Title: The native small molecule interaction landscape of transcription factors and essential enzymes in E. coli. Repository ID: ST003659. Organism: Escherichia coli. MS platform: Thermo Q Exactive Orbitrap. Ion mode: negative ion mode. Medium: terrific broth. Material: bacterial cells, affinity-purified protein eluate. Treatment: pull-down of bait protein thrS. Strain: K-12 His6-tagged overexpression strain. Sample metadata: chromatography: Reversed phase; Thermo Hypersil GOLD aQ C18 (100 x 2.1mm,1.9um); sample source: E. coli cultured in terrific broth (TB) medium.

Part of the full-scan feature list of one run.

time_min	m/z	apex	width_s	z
8.38	397.186	6.6e4	28	-
8.38	244.997	5.6e4	11	-
8.38	135.080	5.3e4	12	-
8.40	341.251	8.7e4	40	-
8.40	289.220	8.7e4	20	-
8.40	339.181	5.9e4	34	-
8.40	123.080	5.8e4	19	-
8.44	355.339	1.1e5	25	-
8.44	180.988	6.0e4	9	-
8.44	158.081	6.0e4	8	-
8.45	332.287	1.2e5	28	-
8.47	211.060	7.5e4	24	-
8.47	325.165	7.4e4	31	-
8.47	243.159	6.9e4	34	-
8.49	328.276	8.1e4	25	-
8.51	130.991	7.0e4	7	-
8.55	135.893	1.4e5	22	-
8.55	525.218	1.2e5	24	-
8.55	180.841	1.2e5	6	-
8.55	311.113	1.0e5	7	-
8.55	431.228	9.7e4	16	-
8.55	178.843	9.4e4	8	-
8.55	247.009	9.4e4	14	-
8.55	613.289	9.0e4	7	-
8.55	196.060	7.8e4	10	-
8.55	373.241	7.8e4	5	-
8.55	297.170	7.8e4	33	-
8.55	172.097	7.7e4	32	-
8.55	136.039	7.4e4	15	-
8.57	421.281	1.2e5	34	-
8.57	161.912	9.2e4	13	-
8.57	138.018	8.3e4	10	-
8.59	427.210	1.0e5	10	-
8.59	479.268	7.0e4	7	-
8.61	457.257	7.8e4	12	-
8.65	392.236	1.4e5	35	-
8.65	303.235	1.3e5	32	-
8.65	244.997	1.1e5	10	-
8.65	325.165	9.2e4	9	-
8.65	355.139	8.9e4	27	-
8.65	169.016	8.4e4	26	-
8.65	138.969	8.3e4	17	-
8.65	137.985	8.2e4	10	-
8.65	183.991	7.1e4	8	-
8.67	216.095	1.0e5	26	-
8.67	551.343	9.3e4	5	-
8.67	216.087	8.7e4	27	-
8.69	401.254	1.1e5	41	-
8.69	429.212	1.0e5	20	-
8.69	179.074	1.0e5	8	-
8.69	170.045	9.1e4	16	-
8.69	353.160	9.0e4	8	-
8.69	141.091	7.9e4	47	-
8.71	715.591	1.4e5	30	-
8.71	359.298	1.3e5	34	-
8.71	387.165	1.3e5	17	-
8.71	325.129	1.0e5	8	-
8.71	421.244	9.5e4	6	-
8.71	339.144	8.6e4	35	-
8.71	399.202	8.0e4	19	-
8.73	151.075	9.0e4	43	-
8.75	374.272	1.1e5	28	-
8.75	193.071	1.1e5	7	-
8.75	179.070	7.7e4	10	-
8.76	467.250	1.2e5	23	-
8.76	151.039	1.1e5	34	-
8.76	138.055	8.4e4	13	-
8.78	408.205	1.5e5	56	-
8.78	369.155	1.2e5	8	-
8.78	355.176	1.1e5	71	-
8.78	357.319	1.1e5	50	-
8.78	185.100	1.0e5	45	-
8.80	333.273	1.2e5	37	-
8.80	168.019	1.1e5	42	-
8.80	477.288	1.1e5	30	-
8.80	358.277	9.8e4	27	-
8.80	371.207	8.5e4	42	-
8.82	227.165	1.4e5	49	-
8.82	401.291	1.3e5	41	-
8.82	169.016	1.2e5	14	-
8.82	172.060	1.1e5	24	-
8.84	199.133	1.1e5	487	-
8.84	556.302	1.1e5	5	-
8.88	686.470	1.4e5	37	-
8.88	699.477	8.3e4	12	-
8.90	470.260	1.5e5	41	-
8.90	385.186	1.4e5	46	-
8.90	461.257	1.2e5	40	-
8.90	244.119	9.4e4	8	-
8.92	243.051	1.1e5	14	-
8.92	228.087	1.1e5	5	-
8.92	227.055	9.6e4	10	-
8.94	349.241	1.1e5	21	-
8.94	178.993	1.1e5	30	-
8.94	231.123	1.1e5	8	-
8.94	399.202	1.0e5	16	-
8.96	311.114	1.1e5	30	-
8.98	261.098	8.8e4	12	-
9.00	183.102	1.5e5	77	-
9.00	130.943	1.3e5	8	-
9.00	551.343	1.2e5	10	-
9.00	151.075	1.1e5	7	-
9.00	451.038	1.1e5	9	-
9.00	539.289	1.1e5	12	-
9.00	429.212	1.0e5	7	-
9.00	257.066	9.8e4	30	-
9.00	467.318	9.0e4	10	-
9.02	180.065	1.1e5	17	-
9.02	247.118	1.1e5	32	-
9.04	155.001	1.2e5	56	-
9.04	315.181	1.1e5	8	-
9.04	479.286	1.1e5	30	-
9.04	373.150	9.7e4	43	-
9.04	673.964	8.2e4	10	-
9.05	686.972	1.3e5	17	-
9.05	216.095	1.2e5	22	-
9.05	246.106	9.4e4	23	-
9.07	183.011	1.2e5	44	-
9.07	127.002	1.1e5	32	-
9.07	597.258	1.1e5	10	-
9.07	641.572	1.0e5	34	-
9.11	275.149	1.3e5	67	-
9.11	135.893	1.3e5	13	-
9.11	299.186	1.3e5	100	-
9.11	447.260	1.2e5	12	-
9.13	387.165	1.3e5	16	-
9.15	214.024	1.1e5	8	-
9.15	138.018	1.1e5	23	-
9.15	146.023	9.8e4	15	-
9.17	503.226	1.4e5	42	-
9.17	265.260	1.3e5	12	-
9.17	451.032	1.0e5	12	-
9.17	325.129	9.0e4	6	-
9.19	297.047	1.3e5	30	-
9.19	281.248	1.3e5	12	-
9.19	196.024	1.2e5	20	-
9.19	158.081	9.9e4	7	-
9.19	121.064	9.0e4	9	-
9.19	179.045	8.3e4	7	-
9.21	139.039	1.2e5	88	-
9.21	243.051	1.0e5	7	-
9.25	122.023	1.3e5	74	-
9.25	212.092	1.2e5	9	-
9.25	201.039	1.1e5	20	-
9.25	172.097	1.0e5	7	-
9.27	283.191	1.2e5	77	-
9.27	185.100	1.1e5	28	-
9.29	165.018	1.1e5	15	-
9.32	470.260	1.2e5	10	-
9.32	231.050	1.1e5	7	-
9.32	281.103	1.0e5	25	-
9.34	283.082	1.1e5	22	-
9.34	417.213	8.7e4	5	-
9.36	369.241	1.4e5	56	-
9.36	191.107	1.1e5	8	-
9.36	587.254	1.1e5	16	-
9.36	135.893	1.1e5	5	-
9.36	333.155	8.6e4	7	-
9.36	479.286	8.6e4	8	-
9.38	274.137	1.2e5	37	-
9.38	372.294	1.1e5	16	-
9.38	271.013	1.0e5	42	-
9.40	613.289	1.1e5	9	-
9.40	139.006	1.0e5	15	-
9.40	305.124	8.9e4	10	-
9.42	425.231	1.4e5	23	-
9.42	299.026	1.4e5	53	-
9.42	477.343	1.3e5	14	-
9.42	302.985	1.3e5	75	-
9.44	203.055	9.2e4	10	-
9.48	123.007	1.4e5	35	-
9.48	387.166	1.2e5	24	-
9.48	361.186	9.3e4	9	-
9.50	765.580	1.3e5	9	-
9.50	240.087	1.0e5	9	-
9.52	163.075	1.2e5	16	-
9.52	507.263	1.1e5	15	-
9.52	158.081	9.7e4	22	-
9.54	327.108	1.2e5	29	-
9.54	361.150	1.2e5	46	-
9.54	153.018	1.2e5	39	-
9.54	341.124	1.2e5	53	-
9.56	372.294	1.3e5	8	-
9.56	149.002	1.3e5	32	-
9.56	535.349	1.1e5	34	-
9.56	355.139	1.1e5	13	-
9.56	373.150	1.0e5	16	-
9.56	279.163	9.1e4	8	-
9.61	216.095	9.4e4	18	-
9.61	146.023	8.5e4	8	-
9.63	244.118	1.1e5	23	-
9.63	227.055	1.0e5	8	-
9.63	169.069	9.4e4	5	-
9.63	305.124	8.3e4	6	-
9.65	355.176	1.1e5	13	-
9.65	794.570	9.9e4	9	-
9.65	164.894	8.8e4	20	-
9.69	183.102	1.3e5	6	-
9.69	407.292	1.2e5	8	-
9.69	415.197	1.1e5	20	-
9.69	215.022	1.0e5	14	-
9.73	433.244	1.4e5	14	-
9.73	367.358	1.4e5	9	-
9.73	236.096	1.4e5	14	-
9.73	246.106	1.3e5	8	-
9.73	754.549	1.2e5	10	-
9.73	491.322	1.2e5	7	-
9.73	283.191	1.2e5	20	-
9.73	528.325	1.1e5	10	-
9.73	587.255	1.1e5	7	-
9.73	369.155	1.0e5	13	-
9.73	649.419	9.0e4	15	-
9.73	429.212	8.7e4	8	-
9.75	220.082	1.1e5	29	-
9.75	199.133	9.0e4	29	-
9.77	485.212	1.3e5	7	-
9.77	139.006	1.1e5	23	-
9.77	169.016	1.0e5	15	-
9.84	180.988	8.5e4	7	-
9.86	465.340	9.8e4	7	-
9.88	663.318	1.2e5	13	-
9.90	194.081	1.1e5	17	-
9.94	287.077	8.7e4	8	-
